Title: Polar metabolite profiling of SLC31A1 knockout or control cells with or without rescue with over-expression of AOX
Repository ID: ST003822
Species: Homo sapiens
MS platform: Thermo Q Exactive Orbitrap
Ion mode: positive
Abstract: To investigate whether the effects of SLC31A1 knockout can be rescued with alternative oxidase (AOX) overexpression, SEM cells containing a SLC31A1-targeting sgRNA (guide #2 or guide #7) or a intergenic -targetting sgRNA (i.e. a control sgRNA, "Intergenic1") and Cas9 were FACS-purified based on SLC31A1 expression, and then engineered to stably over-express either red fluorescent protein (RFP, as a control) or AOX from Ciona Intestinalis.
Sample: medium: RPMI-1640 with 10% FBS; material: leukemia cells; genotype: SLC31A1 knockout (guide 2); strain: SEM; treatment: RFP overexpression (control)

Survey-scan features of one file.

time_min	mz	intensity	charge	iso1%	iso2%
3.03	182.092	6.7e4	-	-	-
3.03	229.071	6.4e4	-	-	-
3.03	268.081	5.3e4	-	-	-
3.05	154.086	6.4e4	-	-	-
3.05	926.820	5.3e4	-	-	-
3.05	154.044	5.2e4	-	-	-
3.05	290.269	4.8e4	-	-	-
3.05	219.057	4.4e4	-	-	-
3.08	900.854	1.0e5	-	-	-
3.08	532.015	8.8e4	-	-	-
3.08	599.056	8.7e4	-	-	-
3.08	281.113	6.2e4	-	-	-
3.10	905.889	3.0e5	1	37	38
3.10	279.058	2.6e5	-	-	-
3.10	167.094	1.3e5	-	-	-
3.10	548.011	1.2e5	-	-	-
3.10	211.071	1.1e5	-	-	-
3.10	877.911	1.1e5	-	-	-
3.10	327.034	7.9e4	-	-	-
3.10	483.907	7.1e4	-	-	-
3.10	259.129	6.6e4	-	-	-
3.10	212.103	6.0e4	-	-	-
3.10	132.102	4.9e4	-	-	-
3.13	311.073	2.8e5	-	-	-
3.13	894.846	2.4e5	1	40	41
3.13	327.118	1.3e5	-	-	-
3.13	208.108	1.1e5	-	-	-
3.13	217.071	9.9e4	-	-	-
3.13	240.087	8.9e4	-	-	-
3.13	97.102	8.7e4	-	-	-
3.13	206.102	6.9e4	-	-	-
3.13	487.004	6.8e4	-	-	-
3.13	224.055	6.7e4	-	-	-
3.13	200.092	6.4e4	-	-	-
3.13	90.091	6.3e4	-	-	-
3.13	97.652	6.2e4	-	-	-
3.13	147.076	6.0e4	-	-	-
3.13	239.086	5.4e4	-	-	-
3.13	180.175	4.7e4	-	-	-
3.13	667.008	4.4e4	-	-	-
3.15	271.045	3.4e5	1	16	-
3.15	214.071	2.4e5	-	-	-
3.15	159.076	2.1e5	-	-	-
3.15	185.082	1.3e5	-	-	-
3.15	153.066	1.2e5	-	-	-
3.15	119.060	9.2e4	-	-	-
3.15	329.097	9.0e4	-	-	-
3.15	243.097	8.0e4	-	-	-
3.15	382.069	7.6e4	-	-	-
3.15	296.123	7.5e4	-	-	-
3.15	193.078	7.4e4	-	-	-
3.15	309.126	7.2e4	-	-	-
3.15	255.098	6.9e4	-	-	-
3.15	287.123	6.7e4	-	-	-
3.15	193.159	6.0e4	-	-	-
3.15	306.081	6.0e4	-	-	-
3.15	194.085	5.8e4	-	-	-
3.15	270.103	5.6e4	-	-	-
3.15	388.253	5.4e4	-	-	-
3.15	266.075	5.2e4	-	-	-
3.15	167.089	4.6e4	-	-	-
3.15	204.123	4.5e4	-	-	-
3.15	174.149	4.2e4	-	-	-
3.18	183.076	3.2e5	-	-	-
3.18	156.066	2.8e5	-	-	-
3.18	876.915	2.4e5	-	-	-
3.18	523.955	2.0e5	-	-	-
3.18	126.055	1.9e5	-	-	-
3.18	124.039	1.6e5	-	-	-
3.18	158.081	9.1e4	-	-	-
3.18	199.108	8.7e4	-	-	-
3.18	278.145	7.9e4	-	-	-
3.18	422.976	6.4e4	-	-	-
3.18	242.066	5.7e4	-	-	-
3.20	302.050	2.2e5	-	-	-
3.20	120.068	2.1e5	-	-	-
3.20	373.123	1.2e5	-	-	-
3.20	411.943	9.8e4	-	-	-
3.20	169.061	7.6e4	-	-	-
3.20	142.050	7.0e4	-	-	-
3.20	168.079	5.6e4	-	-	-
3.20	288.070	5.1e4	-	-	-
3.20	114.055	5.0e4	-	-	-
3.20	268.118	5.0e4	-	-	-
3.20	664.454	4.8e4	-	-	-
3.23	186.089	2.7e5	-	-	-
3.23	165.066	1.1e5	-	-	-
3.23	121.040	7.3e4	-	-	-
3.23	232.118	7.0e4	-	-	-
3.23	116.071	6.3e4	-	-	-
3.23	122.079	5.1e4	-	-	-
3.23	226.119	3.9e4	-	-	-
3.25	245.065	1.9e5	-	-	-
3.25	685.014	7.3e4	-	-	-
3.25	138.079	6.1e4	-	-	-
3.25	79.029	5.0e4	-	-	-
3.25	403.304	4.4e4	-	-	-
3.28	846.897	2.9e5	1	39	-
3.28	185.099	2.1e5	-	-	-
3.28	449.968	1.6e5	-	-	-
3.28	234.133	1.4e5	-	-	-
3.28	213.098	9.8e4	-	-	-
3.28	176.092	9.8e4	-	-	-
3.28	154.073	7.5e4	-	-	-
3.28	134.060	6.4e4	-	-	-
3.28	381.020	5.1e4	-	-	-
3.28	460.070	4.9e4	-	-	-
3.28	445.726	4.9e4	-	-	-
3.28	475.011	4.8e4	-	-	-
3.28	369.091	4.7e4	-	-	-
3.28	147.055	4.3e4	-	-	-
3.28	237.196	4.2e4	-	-	-
3.30	152.071	2.9e5	-	-	-
3.30	131.034	1.5e5	-	-	-
3.30	323.103	1.5e5	-	-	-
3.30	211.089	1.1e5	-	-	-
3.30	150.055	8.7e4	-	-	-
3.30	187.060	5.9e4	-	-	-
3.30	870.686	5.2e4	-	-	-
3.30	111.493	4.9e4	-	-	-
3.30	445.051	4.9e4	-	-	-
3.30	375.091	4.1e4	-	-	-
3.32	269.046	1.4e5	-	-	-
3.32	235.007	9.4e4	-	-	-
3.32	185.158	8.9e4	-	-	-
3.32	115.039	4.4e4	-	-	-
3.35	168.066	3.1e5	-	-	-
3.35	177.066	1.1e5	-	-	-
3.35	377.144	7.6e4	-	-	-
3.37	269.113	1.2e5	-	-	-
3.37	412.935	7.7e4	-	-	-
3.37	146.118	5.9e4	-	-	-
3.37	247.088	4.1e4	-	-	-
3.37	297.134	3.4e4	-	-	-
3.40	95.060	1.7e5	-	-	-
3.40	196.080	6.5e4	-	-	-
3.40	128.143	4.8e4	-	-	-
3.42	270.061	5.0e4	-	-	-
3.42	136.112	3.6e4	-	-	-
3.45	171.076	2.3e5	-	-	-
3.45	214.090	1.6e5	-	-	-
3.45	229.064	5.8e4	-	-	-
3.47	178.050	5.1e4	-	-	-
3.50	187.079	5.9e4	-	-	-
3.50	157.133	3.8e4	-	-	-
3.50	239.175	3.2e4	-	-	-
3.50	199.108	3.0e4	-	-	-
3.52	143.081	3.1e5	-	-	-
3.52	270.315	9.8e4	-	-	-
3.52	203.062	3.9e4	-	-	-
3.52	459.974	3.3e4	-	-	-
3.52	196.097	3.0e4	-	-	-
3.55	133.076	1.5e5	-	-	-
3.55	257.186	5.8e4	-	-	-
3.55	257.055	4.4e4	-	-	-
3.55	322.294	3.7e4	-	-	-
3.55	315.174	3.4e4	-	-	-
3.57	135.055	5.6e4	-	-	-
3.57	251.047	4.8e4	-	-	-
3.57	199.027	4.6e4	-	-	-
3.57	185.026	3.9e4	-	-	-
3.57	226.119	3.4e4	-	-	-
3.59	215.066	7.3e4	-	-	-
3.59	100.076	4.0e4	-	-	-
3.59	272.088	3.2e4	-	-	-
3.59	175.144	3.1e4	-	-	-
3.62	230.066	2.3e5	-	-	-
3.62	257.088	1.3e5	-	-	-
3.62	445.108	5.5e4	-	-	-
3.62	205.086	3.2e4	-	-	-
3.62	871.936	3.1e4	-	-	-
3.62	308.096	2.6e4	-	-	-
3.64	150.112	8.9e4	-	-	-
3.64	233.085	4.9e4	-	-	-
3.64	274.092	4.2e4	-	-	-
3.64	217.107	3.2e4	-	-	-
3.64	213.123	2.7e4	-	-	-
3.67	229.118	1.1e5	-	-	-
3.67	155.107	3.3e4	-	-	-
3.69	151.087	2.4e5	-	-	-
3.69	179.081	1.4e5	-	-	-
3.69	90.108	8.6e4	-	-	-
3.69	844.941	5.5e4	-	-	-
3.69	243.061	5.0e4	-	-	-
3.69	147.055	4.7e4	-	-	-
3.69	150.063	4.6e4	-	-	-
3.69	206.083	3.9e4	-	-	-
3.69	343.152	3.7e4	-	-	-
3.69	90.547	3.6e4	-	-	-
3.69	72.044	3.3e4	-	-	-
3.69	754.561	3.2e4	-	-	-
3.69	166.086	3.2e4	-	-	-
3.69	258.061	3.1e4	-	-	-
3.69	384.294	2.8e4	-	-	-
3.72	268.104	2.8e5	-	-	-
3.72	150.027	4.8e4	-	-	-
3.72	198.113	4.4e4	-	-	-
3.74	256.969	5.4e4	-	-	-
3.74	230.102	4.3e4	-	-	-
3.74	369.091	4.2e4	-	-	-
